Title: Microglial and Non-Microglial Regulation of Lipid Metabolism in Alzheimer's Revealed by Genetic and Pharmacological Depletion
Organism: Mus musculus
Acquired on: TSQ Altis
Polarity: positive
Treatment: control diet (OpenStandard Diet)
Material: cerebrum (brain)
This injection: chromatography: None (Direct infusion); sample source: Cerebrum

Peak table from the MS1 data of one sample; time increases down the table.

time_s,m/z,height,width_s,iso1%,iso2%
72,631.6,4.4e5,22,-,-
72,729.6,3.7e5,26,-,-
72,827.5,3.3e5,9,-,-
72,987.6,2.5e5,8,-,-
72,893.5,2.4e5,37,-,-
72,971.3,2.4e5,17,-,-
72,976.7,2.3e5,16,-,-
72,937.0,2.3e5,26,91,-
72,917.3,2.3e5,8,-,-
72,910.6,2.3e5,14,-,-
72,993.0,2.3e5,21,-,-
72,997.5,2.2e5,9,-,-
72,919.0,2.2e5,5,-,-
72,619.0,2.2e5,13,-,-
72,928.0,2.1e5,23,-,-
72,973.3,2.1e5,13,-,-
72,989.8,2.0e5,15,-,-
72,659.6,1.9e5,10,-,-
72,985.5,1.9e5,48,-,-
72,642.9,1.6e5,10,-,-
72,640.0,1.5e5,5,-,-
73,749.4,9.9e5,8,-,-
73,829.8,4.1e5,9,-,-
73,717.3,3.5e5,10,-,-
73,962.8,2.3e5,52,-,-
73,875.8,2.3e5,16,-,-
73,948.3,2.2e5,9,-,-
73,903.5,2.2e5,7,-,-
73,933.0,2.2e5,8,-,-
73,878.3,2.0e5,15,-,-
73,656.8,1.9e5,12,-,-
73,652.8,1.8e5,18,-,-
73,614.3,1.8e5,38,-,-
73,665.0,1.6e5,10,-,-
74,691.1,3.6e5,14,-,-
74,898.2,3.1e5,6,-,-
74,865.6,3.0e5,44,-,-
74,897.3,2.9e5,4,-,-
74,971.9,2.7e5,13,74,-
74,904.5,2.6e5,17,-,-
